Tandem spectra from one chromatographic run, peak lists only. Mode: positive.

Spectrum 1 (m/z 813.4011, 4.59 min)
- 237.1586 | 100
- 813.4039 | 33
- 220.1341 | 24
- 238.1601 | 13
- 577.2557 | 13
- 221.1326 | 9
- 666.3654 | 8
- 526.2927 | 8
- 648.3356 | 7
- 647.3392 | 7
- 795.3995 | 7
- 263.1376 | 7
- 811.3906 | 6
- 277.1499 | 5
- 462.2635 | 5
- 559.2394 | 5
- 402.2095 | 5
- 429.1979 | 5

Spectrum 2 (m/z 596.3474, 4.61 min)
- 344.1692 | 100
- 345.1744 | 51
- 343.1623 | 43
- 470.2611 | 28
- 469.2523 | 15
- 593.3280 | 14
- 468.2475 | 14
- 594.3344 | 11
- 471.2670 | 9
- 346.1778 | 7
- 596.3514 | 5
- 285.1599 | 2
- 271.1434 | 2
- 472.2625 | 1
- 180.1021 | 1
- 325.1504 | 1

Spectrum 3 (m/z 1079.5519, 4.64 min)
- 591.3148 | 100
- 593.3317 | 41
- 592.3208 | 41
- 594.3138 | 8
- 595.3511 | 6
- 591.2341 | 5
- 592.2659 | 5
- 395.2967 | 4
- 303.1632 | 4
- 593.2336 | 4
- 589.3004 | 4
- 219.1021 | 3
- 314.1867 | 3
- 596.3433 | 3
- 650.3925 | 3
- 179.1091 | 3
- 471.3024 | 3
- 590.3111 | 3

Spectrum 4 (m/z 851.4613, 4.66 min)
- 413.2715 | 100
- 282.1814 | 23
- 851.4685 | 23
- 414.2789 | 18
- 411.1964 | 17
- 439.1847 | 16
- 267.1642 | 16
- 177.0532 | 13
- 120.0829 | 12
- 245.1816 | 12
- 720.3638 | 11
- 263.1361 | 9
- 389.2673 | 9
- 440.1859 | 9
- 353.2494 | 8
- 283.1833 | 8
- 460.2190 | 8
- 126.0920 | 7

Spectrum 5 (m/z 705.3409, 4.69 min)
- 208.0589 | 100
- 190.0478 | 22
- 410.1773 | 20
- 209.0609 | 20
- 162.0524 | 18
- 180.1030 | 17
- 126.0210 | 15
- 462.2677 | 11
- 287.1010 | 9
- 305.1843 | 9
- 463.2695 | 7
- 411.1808 | 7
- 162.0326 | 6
- 191.0501 | 6
- 263.1356 | 6
- 413.1923 | 6
- 260.1671 | 5
- 457.2999 | 5

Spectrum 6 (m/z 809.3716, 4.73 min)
- 573.2203 | 100
- 425.1680 | 50
- 809.3743 | 37
- 263.1367 | 33
- 220.1306 | 29
- 237.1589 | 25
- 574.2240 | 23
- 408.1346 | 18
- 294.0525 | 15
- 337.0601 | 13
- 353.2458 | 12
- 238.1629 | 12
- 287.2051 | 11
- 397.1780 | 10
- 333.2048 | 10
- 344.1377 | 10
- 575.2115 | 10
- 190.0463 | 9

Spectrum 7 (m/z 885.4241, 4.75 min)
- 267.1660 | 100
- 619.2637 | 78
- 620.2701 | 41
- 885.4337 | 26
- 373.2691 | 21
- 268.1750 | 17
- 177.0522 | 16
- 125.0971 | 13
- 355.2614 | 12
- 263.1415 | 12
- 293.1368 | 12
- 250.1479 | 11
- 353.1060 | 9
- 397.1614 | 8
- 621.2856 | 8
- 397.1860 | 8
- 427.2853 | 7
- 217.0869 | 7

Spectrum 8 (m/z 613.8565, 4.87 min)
- 180.0988 | 100
- 316.1106 | 85
- 245.0740 | 40
- 429.1981 | 40
- 387.1953 | 35
- 232.1392 | 31
- 217.0780 | 28
- 177.0531 | 26
- 229.1574 | 17
- 611.3067 | 15
- 178.0611 | 13
- 181.1051 | 13
- 359.1898 | 12
- 288.1248 | 12
- 430.2042 | 12
- 246.0664 | 11
- 317.1169 | 11
- 458.3168 | 11

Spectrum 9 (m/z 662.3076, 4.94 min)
- 267.1688 | 100
- 263.1352 | 38
- 398.2249 | 35
- 370.2277 | 24
- 137.0587 | 22
- 268.1697 | 18
- 545.2990 | 13
- 250.1451 | 12
- 326.2036 | 12
- 293.1451 | 11
- 241.1166 | 11
- 257.1473 | 10
- 546.2905 | 10
- 177.0556 | 9
- 147.0416 | 9
- 275.1972 | 9
- 295.2302 | 9
- 120.0799 | 9

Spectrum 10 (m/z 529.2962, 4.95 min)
- 331.0781 | 100
- 332.0815 | 24
- 315.0529 | 10
- 316.0602 | 9
- 303.1649 | 7
- 133.0987 | 6
- 386.2334 | 6
- 159.1109 | 5
- 126.0225 | 5
- 86.1001 | 5
- 368.2193 | 5
- 333.0824 | 4
- 137.0564 | 4
- 253.1999 | 4
- 116.0715 | 4
- 209.1025 | 4
- 332.0463 | 4
- 315.0170 | 4

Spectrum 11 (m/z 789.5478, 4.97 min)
- 327.2296 | 100
- 345.2387 | 63
- 328.2339 | 25
- 346.2415 | 19
- 355.2610 | 14
- 373.2707 | 11
- 253.1916 | 10
- 356.2610 | 6
- 363.2458 | 6
- 309.2181 | 4
- 377.2799 | 4
- 359.2650 | 3
- 254.1963 | 2
- 245.1495 | 2
- 299.1959 | 2
- 329.2319 | 2
- 217.1246 | 2
- 361.2009 | 2

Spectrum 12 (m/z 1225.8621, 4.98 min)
- 817.5784 | 100
- 818.5822 | 53
- 373.2711 | 21
- 391.2811 | 19
- 819.5850 | 14
- 409.2926 | 11
- 355.2606 | 7
- 374.2747 | 6
- 392.2860 | 5
- 410.2953 | 3
- 820.5878 | 3
- 356.2638 | 2
- 1225.8674 | 1

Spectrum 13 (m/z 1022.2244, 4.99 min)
- 373.2708 | 100
- 817.5788 | 60
- 391.2813 | 56
- 355.2600 | 34
- 818.5818 | 30
- 374.2746 | 27
- 409.2926 | 20
- 392.2852 | 15
- 819.5870 | 9
- 356.2639 | 9
- 410.2943 | 5
- 375.2779 | 4
- 393.2875 | 2
- 820.5900 | 2
- 799.5652 | 1
- 337.2482 | 1
- 357.2659 | 1

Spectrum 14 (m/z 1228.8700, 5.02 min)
- 373.2707 | 100
- 391.2811 | 40
- 817.5771 | 32
- 355.2603 | 31
- 374.2740 | 30
- 818.5807 | 19
- 409.2909 | 12
- 392.2851 | 11
- 356.2643 | 9
- 819.5828 | 6
- 410.2950 | 4
- 375.2766 | 4
- 799.5668 | 2
- 393.2881 | 2
- 337.2517 | 2
- 357.2666 | 2
- 800.5685 | 2
- 820.5863 | 1

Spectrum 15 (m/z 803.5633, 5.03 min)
- 341.2445 | 100
- 359.2553 | 51
- 342.2510 | 18
- 355.2600 | 14
- 360.2578 | 9
- 323.2322 | 8
- 373.2746 | 7
- 356.2662 | 6
- 377.2673 | 4
- 343.2477 | 3
- 374.2816 | 2
- 345.2724 | 2
- 341.1830 | 2
- 337.2489 | 2
- 339.2190 | 2
- 213.1568 | 2
- 392.2921 | 1
- 361.2563 | 1

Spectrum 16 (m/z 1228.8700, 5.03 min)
- 373.2704 | 100
- 391.2810 | 35
- 355.2609 | 33
- 374.2737 | 32
- 817.5772 | 21
- 818.5811 | 13
- 392.2849 | 10
- 356.2643 | 9
- 409.2923 | 8
- 375.2762 | 5
- 819.5838 | 4
- 410.2936 | 3
- 337.2497 | 2
- 393.2894 | 2
- 357.2643 | 2
- 799.5627 | 2
- 781.5621 | 2
- 800.5667 | 1

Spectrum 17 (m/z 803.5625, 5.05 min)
- 341.2450 | 100
- 359.2556 | 47
- 342.2468 | 26
- 355.2627 | 14
- 373.2681 | 10
- 360.2584 | 10
- 323.2331 | 7
- 343.2524 | 6
- 356.2684 | 5
- 161.1324 | 3
- 374.2667 | 3
- 337.2570 | 3
- 147.1142 | 3
- 279.2304 | 3
- 159.1161 | 3
- 324.2334 | 3
- 281.2208 | 3
- 359.2071 | 2

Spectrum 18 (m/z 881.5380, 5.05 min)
- 373.2699 | 100
- 355.2605 | 79
- 357.2773 | 71
- 374.2757 | 24
- 356.2620 | 17
- 391.2823 | 15
- 358.2790 | 12
- 337.2529 | 11
- 375.2819 | 11
- 392.2900 | 7
- 455.2407 | 4
- 339.2673 | 4
- 377.2843 | 4
- 353.2480 | 3
- 175.1458 | 3
- 460.2821 | 3
- 338.2500 | 3
- 195.1362 | 3

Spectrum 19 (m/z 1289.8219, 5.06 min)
- 373.2726 | 100
- 391.2834 | 30
- 374.2744 | 22
- 355.2596 | 18
- 392.2848 | 9
- 817.5734 | 9
- 818.5743 | 5
- 801.5690 | 4
- 375.2827 | 4
- 819.5797 | 4
- 356.2663 | 3
- 802.5808 | 3
- 881.5219 | 3
- 407.2725 | 3
- 410.2961 | 3
- 357.2719 | 3
- 389.2594 | 3
- 882.5356 | 2

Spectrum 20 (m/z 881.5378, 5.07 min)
- 355.2590 | 100
- 373.2704 | 97
- 356.2646 | 30
- 357.2775 | 27
- 374.2733 | 23
- 337.2488 | 14
- 375.2794 | 11
- 391.2817 | 9
- 358.2765 | 8
- 159.1169 | 7
- 263.1423 | 6
- 177.0546 | 6
- 439.1776 | 5
- 161.1303 | 5
- 392.2860 | 5
- 474.1597 | 4
- 239.1318 | 4
- 213.1659 | 4

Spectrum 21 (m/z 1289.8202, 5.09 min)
- 373.2733 | 100
- 391.2785 | 52
- 374.2741 | 47
- 375.2809 | 18
- 355.2525 | 16
- 392.2857 | 15
- 817.5841 | 10
- 353.2429 | 7
- 469.3459 | 7
- 356.2672 | 7
- 431.3182 | 7
- 440.2715 | 7
- 391.2321 | 7
- 432.3018 | 6
- 1054.4645 | 6
- 879.4825 | 6
- 802.5953 | 6
- 357.2781 | 6

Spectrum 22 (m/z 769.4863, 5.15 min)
- 279.2300 | 100
- 355.2624 | 26
- 280.2331 | 21
- 373.2710 | 14
- 195.1345 | 7
- 223.1677 | 7
- 95.0853 | 7
- 209.1541 | 6
- 356.2693 | 5
- 137.1314 | 4
- 337.2494 | 4
- 391.2804 | 4
- 181.1229 | 4
- 191.1406 | 4
- 243.2079 | 3
- 173.1315 | 3
- 261.2166 | 3
- 109.1020 | 3

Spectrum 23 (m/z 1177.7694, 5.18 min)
- 279.2285 | 100
- 373.2687 | 30
- 280.2322 | 19
- 391.2794 | 16
- 374.2724 | 8
- 392.2833 | 7
- 355.2602 | 7
- 817.5651 | 5
- 277.2158 | 3
- 356.2648 | 2
- 195.1357 | 2
- 395.2816 | 2
- 769.4776 | 2
- 688.5275 | 2
- 818.5766 | 2
- 407.2839 | 2
- 417.2713 | 1
- 392.2456 | 1

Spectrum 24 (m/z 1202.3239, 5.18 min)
- 391.2834 | 100
- 279.2305 | 94
- 817.5659 | 58
- 769.4827 | 25
- 818.5756 | 23
- 373.2695 | 19
- 819.5852 | 19
- 392.2854 | 17
- 389.2677 | 17
- 280.2332 | 15
- 383.1919 | 13
- 389.2034 | 13
- 371.2557 | 11
- 431.2658 | 10
- 393.2828 | 9
- 791.4943 | 8
- 797.5543 | 7
- 407.2838 | 7

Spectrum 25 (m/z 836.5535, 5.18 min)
- 431.2734 | 100
- 426.3180 | 27
- 432.2773 | 19
- 373.2729 | 19
- 391.2805 | 18
- 427.3207 | 8
- 355.2607 | 6
- 392.2881 | 5
- 374.2742 | 4
- 389.2669 | 4
- 407.2755 | 3
- 472.2972 | 2
- 371.2507 | 2
- 449.2854 | 2
- 429.2581 | 2
- 632.4040 | 2
- 408.2809 | 1
- 356.2613 | 1

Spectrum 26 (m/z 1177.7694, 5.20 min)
- 279.2297 | 100
- 373.2712 | 27
- 280.2329 | 21
- 391.2837 | 17
- 374.2706 | 7
- 355.2604 | 6
- 281.2376 | 4
- 395.2825 | 4
- 356.2572 | 3
- 817.5806 | 2
- 818.5718 | 2
- 282.2382 | 2
- 392.2826 | 2
- 408.2830 | 2
- 431.2791 | 2
- 489.2614 | 2
- 174.1363 | 1
- 568.2605 | 1

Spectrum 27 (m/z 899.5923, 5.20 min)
- 491.3073 | 100
- 473.2955 | 39
- 492.3092 | 31
- 474.3033 | 14
- 373.2704 | 8
- 255.1680 | 7
- 395.2867 | 6
- 379.2918 | 5
- 493.3080 | 5
- 396.2923 | 4
- 455.2863 | 4
- 391.2773 | 3
- 377.2750 | 3
- 405.2605 | 3
- 355.2594 | 2
- 429.3093 | 2
- 475.3111 | 2
- 494.3267 | 2

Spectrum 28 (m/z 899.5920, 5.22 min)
- 491.3064 | 100
- 492.3155 | 40
- 473.2984 | 29
- 474.2987 | 13
- 395.2836 | 12
- 491.2506 | 9
- 405.2389 | 8
- 392.3206 | 7
- 357.2812 | 6
- 373.2688 | 6
- 255.1659 | 6
- 379.3001 | 5
- 493.2687 | 5
- 568.2565 | 5
- 382.3123 | 5
- 426.3202 | 5
- 423.2475 | 5
- 489.3199 | 4

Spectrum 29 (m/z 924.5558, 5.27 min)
- 466.3128 | 100
- 379.2933 | 69
- 361.2838 | 25
- 380.2924 | 22
- 467.3194 | 17
- 381.3060 | 10
- 399.3213 | 9
- 373.2744 | 8
- 327.2039 | 7
- 495.2255 | 7
- 445.3023 | 7
- 468.3172 | 6
- 362.2815 | 5
- 513.3184 | 5
- 355.2671 | 5
- 397.3037 | 5
- 515.2755 | 5
- 288.2035 | 4

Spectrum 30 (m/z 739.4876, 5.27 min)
- 361.2833 | 100
- 379.2923 | 90
- 362.2867 | 21
- 380.2974 | 20
- 344.2542 | 7
- 363.2874 | 7
- 245.1862 | 5
- 273.1844 | 5
- 277.2177 | 5
- 290.2036 | 4
- 318.1356 | 4
- 345.2640 | 4
- 211.1337 | 4
- 116.0692 | 3
- 263.1345 | 3
- 279.2255 | 3
- 365.3258 | 3
- 227.1731 | 3

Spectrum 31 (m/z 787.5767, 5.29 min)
- 379.2923 | 100
- 361.2822 | 46
- 380.2948 | 19
- 362.2827 | 14
- 279.2280 | 6
- 381.3011 | 3
- 344.2537 | 3
- 301.2101 | 3
- 290.2081 | 2
- 379.2098 | 2
- 363.2878 | 2
- 245.1879 | 1
- 273.1844 | 1
- 429.2520 | 1
- 345.2648 | 1
- 383.3261 | 1
- 373.2698 | 1
- 361.2008 | 1

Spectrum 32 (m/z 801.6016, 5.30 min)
- 379.2934 | 100
- 361.2820 | 75
- 380.2961 | 21
- 362.2840 | 18
- 344.2512 | 6
- 381.2979 | 4
- 273.1828 | 4
- 290.2058 | 3
- 365.3193 | 3
- 405.3116 | 3
- 245.1901 | 2
- 263.1501 | 2
- 363.2897 | 2
- 189.0901 | 2
- 204.1317 | 2
- 377.2755 | 2
- 345.2802 | 2
- 357.2765 | 2

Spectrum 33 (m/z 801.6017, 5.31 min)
- 379.2915 | 100
- 361.2801 | 58
- 380.2946 | 20
- 362.2850 | 19
- 379.2520 | 7
- 365.3052 | 7
- 344.2537 | 6
- 363.2896 | 5
- 290.2052 | 4
- 355.2629 | 4
- 377.2778 | 4
- 245.1842 | 4
- 391.2694 | 3
- 247.1994 | 3
- 263.1402 | 3
- 395.3020 | 3
- 373.2677 | 3
- 291.1646 | 3

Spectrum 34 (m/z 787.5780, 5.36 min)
- 379.2930 | 100
- 361.2805 | 37
- 380.2970 | 21
- 279.2274 | 16
- 373.2672 | 7
- 344.2619 | 7
- 355.2635 | 6
- 362.2863 | 5
- 301.2111 | 5
- 319.2248 | 5
- 177.0542 | 5
- 426.3152 | 4
- 363.2846 | 3
- 381.3018 | 3
- 365.3113 | 2
- 280.2300 | 2
- 382.1726 | 2
- 381.2744 | 2

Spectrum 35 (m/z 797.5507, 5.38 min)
- 355.2601 | 100
- 373.2704 | 67
- 356.2636 | 29
- 374.2753 | 22
- 389.2683 | 17
- 371.2593 | 13
- 390.2663 | 9
- 353.2495 | 6
- 391.2748 | 6
- 337.2501 | 4
- 372.2561 | 4
- 338.2586 | 4
- 361.2727 | 3
- 245.1487 | 3
- 375.2654 | 3
- 390.2028 | 3
- 335.2408 | 3
- 354.2480 | 3

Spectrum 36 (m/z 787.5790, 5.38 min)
- 379.2919 | 100
- 361.2793 | 39
- 380.2974 | 20
- 279.2326 | 16
- 373.2666 | 15
- 301.2076 | 13
- 355.2625 | 10
- 383.2313 | 6
- 362.2891 | 6
- 319.2234 | 6
- 381.3032 | 6
- 379.2072 | 4
- 374.2824 | 4
- 177.0545 | 4
- 91.0558 | 3
- 381.2291 | 3
- 356.2645 | 3
- 371.2482 | 3

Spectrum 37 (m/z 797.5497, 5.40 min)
- 355.2618 | 100
- 373.2723 | 85
- 356.2610 | 27
- 389.2676 | 20
- 353.2475 | 17
- 374.2732 | 14
- 337.2540 | 8
- 372.2656 | 8
- 371.2584 | 8
- 343.2676 | 5
- 389.2295 | 5
- 375.2574 | 5
- 390.2710 | 5
- 295.2257 | 5
- 245.1520 | 5
- 309.2415 | 5
- 126.0185 | 5
- 351.2539 | 4

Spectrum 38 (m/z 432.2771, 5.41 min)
- 432.2796 | 100
- 355.2552 | 43
- 181.0833 | 26
- 270.1622 | 22
- 123.1171 | 21
- 245.0342 | 21
- 171.1240 | 21
- 215.0931 | 21
- 121.0970 | 20
- 285.1899 | 20
- 211.1288 | 20
- 263.1904 | 20
- 261.2064 | 20
- 236.0808 | 19
- 187.1452 | 19
- 107.0835 | 19
- 210.1102 | 18
- 93.0714 | 18

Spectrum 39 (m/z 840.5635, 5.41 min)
- 431.2740 | 100
- 432.2754 | 28
- 355.2617 | 12
- 429.2518 | 8
- 426.3162 | 7
- 247.1076 | 6
- 360.1985 | 6
- 435.2486 | 6
- 86.0970 | 5
- 428.2445 | 5
- 430.2497 | 5
- 433.2838 | 5
- 435.1773 | 4
- 357.2703 | 4
- 333.1760 | 4
- 195.1340 | 3
- 356.2620 | 3
- 374.2766 | 3

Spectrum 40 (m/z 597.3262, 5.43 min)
- 180.1005 | 100
- 238.0849 | 93
- 210.0909 | 61
- 323.1747 | 48
- 188.0681 | 35
- 324.1774 | 19
- 205.0945 | 18
- 159.0926 | 16
- 239.0853 | 14
- 351.1722 | 14
- 228.1004 | 13
- 181.1044 | 11
- 256.0938 | 11
- 257.0965 | 10
- 190.0468 | 9
- 177.0524 | 8
- 153.0908 | 8
- 162.0531 | 8

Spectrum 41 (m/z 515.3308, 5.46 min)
- 393.1262 | 100
- 515.3370 | 44
- 179.0912 | 19
- 184.0718 | 17
- 146.0588 | 15
- 214.0282 | 11
- 177.0552 | 10
- 136.0775 | 10
- 107.0871 | 9
- 375.1100 | 9
- 147.0821 | 9
- 513.3572 | 8
- 513.3282 | 8
- 157.0726 | 7
- 211.1504 | 7
- 120.0823 | 7
- 166.0895 | 7
- 252.1078 | 7

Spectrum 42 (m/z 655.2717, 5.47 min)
- 655.2740 | 100
- 162.0576 | 11
- 279.1589 | 9
- 170.1048 | 8
- 137.0988 | 7
- 588.7408 | 7
- 234.0394 | 7
- 510.1992 | 7
- 207.0775 | 7
- 480.2981 | 6
- 156.0814 | 6
- 160.1199 | 6
- 161.1351 | 6
- 246.0621 | 6
- 312.0522 | 6
- 204.1016 | 6
- 653.3221 | 6
- 108.0497 | 6

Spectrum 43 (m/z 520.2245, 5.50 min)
- 228.0450 | 100
- 393.1196 | 43
- 168.1001 | 25
- 214.0275 | 16
- 229.0493 | 15
- 179.0914 | 13
- 394.1224 | 12
- 166.0892 | 12
- 219.1305 | 9
- 395.1443 | 9
- 120.0791 | 9
- 293.1870 | 8
- 197.0797 | 7
- 339.2643 | 7
- 276.1652 | 7
- 135.0970 | 6
- 151.1129 | 6
- 107.0497 | 6

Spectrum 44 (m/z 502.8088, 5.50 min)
- 187.1429 | 100
- 215.1371 | 46
- 500.3348 | 28
- 197.0835 | 27
- 277.0417 | 23
- 487.3133 | 21
- 162.0527 | 19
- 190.0473 | 18
- 208.0605 | 18
- 269.1899 | 16
- 175.1155 | 15
- 243.1367 | 14
- 276.2014 | 13
- 275.1981 | 13
- 277.2146 | 11
- 130.0862 | 11
- 157.0949 | 10
- 133.1001 | 9

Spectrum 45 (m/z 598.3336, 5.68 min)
- 162.0536 | 100
- 180.1000 | 76
- 208.0582 | 52
- 190.0480 | 42
- 181.1037 | 14
- 163.0565 | 9
- 303.1674 | 9
- 457.2533 | 8
- 209.0618 | 7
- 146.0590 | 7
- 191.0512 | 4
- 355.2602 | 4
- 304.1700 | 3
- 337.2488 | 3
- 458.2585 | 3
- 182.1087 | 2
- 205.0945 | 2
- 124.0745 | 2

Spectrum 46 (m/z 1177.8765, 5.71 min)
- 375.2887 | 100
- 357.2739 | 88
- 293.2453 | 23
- 358.2838 | 22
- 397.2042 | 18
- 294.2487 | 17
- 376.2897 | 15
- 580.3982 | 11
- 315.2246 | 10
- 392.2359 | 10
- 315.2025 | 9
- 81.0714 | 9
- 191.0671 | 8
- 381.2980 | 8
- 786.6044 | 7
- 471.1844 | 7
- 393.2828 | 7
- 524.2770 | 7

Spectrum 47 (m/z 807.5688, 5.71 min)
- 415.2787 | 100
- 413.2618 | 37
- 416.2755 | 21
- 414.2635 | 19
- 419.1836 | 14
- 120.0793 | 12
- 86.0985 | 11
- 333.2361 | 9
- 805.4428 | 8
- 136.0798 | 8
- 413.2115 | 7
- 185.0510 | 7
- 493.2359 | 6
- 400.2533 | 6
- 171.1057 | 6
- 299.1589 | 6
- 383.3260 | 6
- 315.2262 | 6

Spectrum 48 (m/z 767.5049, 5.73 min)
- 293.2455 | 100
- 261.2159 | 24
- 391.2785 | 22
- 263.1358 | 21
- 373.2762 | 18
- 294.2456 | 17
- 355.2624 | 17
- 654.3951 | 13
- 374.2747 | 12
- 159.1157 | 11
- 357.2689 | 11
- 209.1513 | 11
- 479.3397 | 11
- 356.2622 | 10
- 243.2023 | 10
- 109.1036 | 10
- 262.2225 | 10
- 137.1353 | 9

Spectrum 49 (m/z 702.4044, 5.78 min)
- 333.1774 | 100
- 334.1817 | 22
- 229.1508 | 10
- 446.2616 | 10
- 474.2616 | 9
- 116.0722 | 9
- 361.1711 | 8
- 287.1739 | 7
- 587.3499 | 7
- 475.2587 | 5
- 315.1685 | 4
- 335.1870 | 3
- 180.0981 | 3
- 199.1760 | 3
- 227.1674 | 3
- 275.1979 | 3
- 175.1470 | 3
- 151.0757 | 3

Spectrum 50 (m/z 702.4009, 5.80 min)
- 333.1785 | 100
- 334.1850 | 27
- 287.1794 | 17
- 474.2534 | 13
- 337.2325 | 13
- 147.0415 | 12
- 315.1740 | 11
- 277.2047 | 11
- 229.1499 | 10
- 189.1117 | 9
- 295.2228 | 9
- 446.2437 | 8
- 179.1439 | 8
- 180.0954 | 8
- 215.1388 | 7
- 357.2761 | 7
- 275.1930 | 7
- 145.0983 | 7

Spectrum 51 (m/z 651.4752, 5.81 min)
- 337.2324 | 100
- 335.2147 | 35
- 338.2393 | 15
- 337.1829 | 7
- 336.2178 | 6
- 275.1469 | 5
- 133.0991 | 3
- 175.1504 | 3
- 215.1676 | 3
- 261.1916 | 3
- 409.2511 | 3
- 147.1160 | 3
- 187.0895 | 3
- 81.0671 | 3
- 177.1279 | 2
- 269.1906 | 2
- 165.1281 | 2
- 421.2159 | 2

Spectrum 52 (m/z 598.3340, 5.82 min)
- 162.0538 | 100
- 190.0481 | 46
- 208.0588 | 31
- 163.0562 | 9
- 180.1020 | 6
- 191.0519 | 5
- 209.0598 | 4
- 144.0422 | 3
- 355.2642 | 3
- 138.0543 | 3
- 159.1113 | 2
- 201.1621 | 2
- 146.0552 | 2
- 199.1500 | 2
- 135.1149 | 1
- 213.1663 | 1
- 181.1064 | 1
- 95.0875 | 1

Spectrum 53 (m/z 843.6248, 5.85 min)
- 357.2762 | 100
- 397.3073 | 47
- 415.3160 | 39
- 373.2712 | 30
- 358.2779 | 28
- 375.2861 | 19
- 339.2639 | 18
- 391.2806 | 17
- 395.2880 | 17
- 356.2587 | 16
- 398.3091 | 15
- 533.2781 | 12
- 414.3073 | 12
- 309.2556 | 12
- 147.1163 | 11
- 413.2970 | 11
- 355.2619 | 11
- 416.3150 | 10

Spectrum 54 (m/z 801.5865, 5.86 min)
- 413.2636 | 100
- 391.2797 | 74
- 373.2696 | 46
- 392.2871 | 24
- 355.2619 | 22
- 357.2747 | 22
- 374.2736 | 19
- 414.2681 | 14
- 309.2547 | 7
- 356.2645 | 7
- 375.2834 | 6
- 337.2533 | 5
- 358.2793 | 4
- 415.2752 | 3
- 310.2606 | 3
- 431.2684 | 2
- 411.2367 | 2
- 390.2631 | 2

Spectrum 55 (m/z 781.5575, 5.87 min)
- 373.2701 | 100
- 355.2600 | 68
- 391.2819 | 42
- 357.2748 | 40
- 309.2549 | 25
- 374.2741 | 19
- 356.2634 | 14
- 337.2505 | 13
- 392.2839 | 11
- 293.2456 | 9
- 375.2844 | 6
- 339.2661 | 6
- 310.2603 | 5
- 338.2534 | 3
- 247.1652 | 2
- 215.1790 | 2
- 245.1501 | 2
- 358.2839 | 2

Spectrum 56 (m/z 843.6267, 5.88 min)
- 357.2761 | 100
- 373.2715 | 87
- 397.3073 | 56
- 415.3156 | 47
- 391.2834 | 45
- 355.2647 | 40
- 309.2575 | 31
- 358.2823 | 28
- 395.2870 | 19
- 374.2779 | 19
- 398.3087 | 18
- 337.2523 | 15
- 339.2734 | 12
- 534.2697 | 12
- 416.3173 | 10
- 375.2910 | 10
- 533.2573 | 10
- 413.2613 | 10

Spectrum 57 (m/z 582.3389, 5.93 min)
- 146.0586 | 100
- 192.0633 | 39
- 174.0540 | 37
- 147.0612 | 9
- 175.0561 | 5
- 162.0539 | 3
- 193.0628 | 3
- 355.2644 | 2
- 107.0853 | 2
- 147.1138 | 2
- 128.0507 | 2
- 95.0861 | 2
- 353.2441 | 2
- 175.1458 | 1
- 173.1360 | 1
- 93.0715 | 1
- 161.1280 | 1
- 145.0992 | 1

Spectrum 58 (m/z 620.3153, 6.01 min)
- 230.0393 | 100
- 620.3186 | 42
- 540.0047 | 31
- 231.0411 | 17
- 413.2650 | 15
- 477.9888 | 13
- 558.0125 | 7
- 393.9674 | 7
- 414.2667 | 7
- 353.9495 | 7
- 413.9760 | 6
- 415.9603 | 5
- 269.9426 | 5
- 331.9597 | 5
- 457.9853 | 4
- 455.9821 | 4
- 475.9784 | 4
- 208.0568 | 4

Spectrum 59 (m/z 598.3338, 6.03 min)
- 162.0538 | 100
- 208.0582 | 69
- 190.0476 | 50
- 355.2604 | 39
- 146.0593 | 31
- 356.2646 | 11
- 163.0574 | 11
- 191.0525 | 8
- 209.0614 | 7
- 245.1524 | 3
- 259.1650 | 3
- 213.1622 | 3
- 199.1450 | 3
- 147.0621 | 3
- 145.0987 | 3
- 159.1143 | 3
- 144.0438 | 2
- 185.1287 | 2

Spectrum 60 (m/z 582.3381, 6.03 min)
- 146.0585 | 100
- 174.0528 | 45
- 162.0545 | 40
- 192.0634 | 37
- 208.0574 | 23
- 147.0589 | 13
- 190.0506 | 12
- 355.2535 | 9
- 175.0571 | 8
- 149.0968 | 5
- 356.2678 | 5
- 213.1562 | 5
- 145.1026 | 4
- 188.0746 | 4
- 149.1313 | 4
- 121.1042 | 4
- 163.0554 | 4
- 128.0504 | 4

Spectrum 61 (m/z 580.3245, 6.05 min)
- 146.0592 | 100
- 192.0643 | 44
- 174.0549 | 42
- 162.0545 | 35
- 355.2589 | 26
- 208.0599 | 20
- 190.0482 | 17
- 147.0629 | 11
- 356.2635 | 9
- 175.0597 | 7
- 188.0710 | 5
- 175.1457 | 5
- 159.1198 | 4
- 109.1015 | 4
- 209.0643 | 4
- 273.1823 | 4
- 254.1976 | 4
- 193.0654 | 3

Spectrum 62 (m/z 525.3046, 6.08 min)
- 184.0744 | 100
- 269.1638 | 48
- 185.0793 | 13
- 297.1572 | 11
- 270.1628 | 6
- 142.0242 | 4
- 298.1591 | 3
- 135.1133 | 3
- 229.1534 | 3
- 203.1417 | 2
- 149.0979 | 2
- 116.0700 | 2
- 339.2675 | 2
- 215.1744 | 2
- 321.2585 | 2
- 150.1335 | 2
- 147.1235 | 2
- 165.0932 | 2

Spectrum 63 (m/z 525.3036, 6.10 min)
- 184.0754 | 100
- 269.1637 | 21
- 185.0792 | 14
- 270.1650 | 9
- 150.0571 | 6
- 339.2687 | 6
- 159.1142 | 5
- 488.3111 | 5
- 215.1794 | 5
- 321.2565 | 5
- 297.1540 | 5
- 119.0855 | 4
- 269.1314 | 4
- 166.0686 | 3
- 197.1305 | 3
- 523.3106 | 3
- 189.1588 | 3
- 184.0295 | 3

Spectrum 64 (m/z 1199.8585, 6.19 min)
- 415.2786 | 100
- 807.5698 | 74
- 808.5730 | 37
- 416.2826 | 25
- 809.5762 | 10
- 433.2889 | 8
- 410.3249 | 5
- 786.5919 | 4
- 417.2849 | 4
- 785.5855 | 3
- 434.2924 | 3
- 357.2769 | 2
- 810.5822 | 2
- 411.3262 | 2
- 358.2800 | 2
- 787.5946 | 2
- 375.2870 | 2
- 608.4170 | 1

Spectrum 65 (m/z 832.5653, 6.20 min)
- 440.2738 | 100
- 299.2554 | 78
- 422.2635 | 28
- 441.2779 | 22
- 300.2560 | 11
- 216.0624 | 6
- 438.3571 | 5
- 379.2212 | 5
- 442.2735 | 5
- 423.2666 | 4
- 155.0096 | 4
- 301.2657 | 3
- 268.2642 | 2
- 229.0406 | 2
- 443.2798 | 2
- 397.2203 | 2
- 380.2252 | 2
- 439.3581 | 2

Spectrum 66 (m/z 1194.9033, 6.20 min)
- 415.2785 | 100
- 410.3230 | 74
- 807.5696 | 65
- 785.5870 | 60
- 357.2755 | 37
- 786.5911 | 28
- 375.2880 | 24
- 411.3260 | 19
- 433.2906 | 9
- 358.2802 | 9
- 787.5956 | 9
- 416.2814 | 6
- 808.5784 | 6
- 376.2899 | 6
- 823.5325 | 4
- 608.4268 | 3
- 393.2984 | 3
- 767.5790 | 3

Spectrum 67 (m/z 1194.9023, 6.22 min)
- 415.2784 | 100
- 410.3240 | 79
- 807.5703 | 66
- 785.5870 | 49
- 357.2762 | 35
- 786.5935 | 27
- 375.2871 | 21
- 411.3270 | 16
- 433.2932 | 11
- 413.2652 | 8
- 358.2804 | 7
- 416.2833 | 6
- 787.5979 | 6
- 808.5782 | 5
- 408.3094 | 4
- 376.2926 | 4
- 393.2982 | 3
- 767.5859 | 3

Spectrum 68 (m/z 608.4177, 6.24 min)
- 357.2740 | 100
- 358.2825 | 46
- 449.2523 | 10
- 359.2847 | 9
- 608.4191 | 8
- 339.2652 | 8
- 357.2190 | 8
- 243.2158 | 7
- 201.1606 | 6
- 552.2913 | 5
- 465.2722 | 5
- 353.2091 | 5
- 431.2419 | 5
- 412.2636 | 4
- 195.1341 | 4
- 412.7425 | 4
- 450.2648 | 4
- 244.0420 | 4

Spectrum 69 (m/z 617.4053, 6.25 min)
- 357.2772 | 100
- 358.2821 | 12
- 376.2881 | 6
- 249.1809 | 5
- 339.2626 | 5
- 413.1914 | 5
- 375.2831 | 4
- 359.2891 | 4
- 431.1994 | 4
- 224.1749 | 4
- 429.1998 | 4
- 149.1242 | 4
- 277.2101 | 4
- 468.2274 | 4
- 517.3938 | 4
- 173.0266 | 3
- 285.1309 | 3
- 615.3931 | 3

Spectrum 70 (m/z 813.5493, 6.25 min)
- 357.2731 | 100
- 358.2820 | 36
- 375.2863 | 33
- 416.2817 | 31
- 417.2891 | 30
- 367.2921 | 16
- 809.5641 | 16
- 415.2857 | 15
- 403.3103 | 13
- 385.3017 | 12
- 425.2197 | 12
- 423.2292 | 10
- 339.2706 | 10
- 435.2984 | 8
- 421.3448 | 7
- 418.2696 | 7
- 349.2884 | 7
- 422.2653 | 7

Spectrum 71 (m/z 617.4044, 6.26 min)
- 357.2753 | 100
- 358.2842 | 20
- 339.2629 | 11
- 167.0980 | 8
- 429.1976 | 8
- 408.2550 | 8
- 321.2528 | 7
- 375.2573 | 7
- 449.2004 | 7
- 356.2838 | 6
- 149.1350 | 6
- 150.0531 | 6
- 279.2238 | 6
- 237.0795 | 6
- 483.1892 | 6
- 201.1568 | 6
- 211.1513 | 6
- 297.2575 | 6

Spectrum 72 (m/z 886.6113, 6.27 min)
- 494.3195 | 100
- 495.3222 | 48
- 184.0753 | 41
- 493.2479 | 38
- 357.2749 | 21
- 494.2588 | 17
- 299.2493 | 15
- 476.3067 | 15
- 497.3267 | 12
- 293.2084 | 12
- 439.3065 | 11
- 475.3404 | 10
- 399.2821 | 9
- 227.1382 | 9
- 494.2258 | 9
- 223.1741 | 9
- 493.2995 | 9
- 315.1855 | 8

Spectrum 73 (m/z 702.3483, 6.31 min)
- 702.3477 | 100
- 393.2622 | 100
- 261.2228 | 20
- 391.2520 | 16
- 394.2665 | 16
- 293.2123 | 12
- 192.0603 | 11
- 295.2133 | 9
- 546.3156 | 9
- 277.2135 | 8
- 335.2136 | 8
- 185.0948 | 7
- 285.1819 | 7
- 699.4676 | 7
- 107.0894 | 7
- 189.1113 | 7
- 249.1050 | 7
- 357.2753 | 7

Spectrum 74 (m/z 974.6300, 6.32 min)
- 192.0638 | 100
- 604.3253 | 19
- 355.2596 | 17
- 193.0641 | 10
- 605.3168 | 8
- 583.3395 | 6
- 356.2651 | 6
- 582.3409 | 6
- 373.2636 | 4
- 546.3158 | 4
- 565.3276 | 4
- 192.0333 | 4
- 174.0529 | 3
- 146.0582 | 3
- 173.0189 | 3
- 606.3221 | 3
- 391.2628 | 3
- 337.2546 | 2

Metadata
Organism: Mus musculus
Mass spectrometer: maXis
Preparation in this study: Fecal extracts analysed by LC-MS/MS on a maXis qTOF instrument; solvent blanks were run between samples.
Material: feces
Treatment: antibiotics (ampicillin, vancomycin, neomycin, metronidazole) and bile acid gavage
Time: before antibiotics
Method: maXis qTOF, LC-MS/MS
Dataset: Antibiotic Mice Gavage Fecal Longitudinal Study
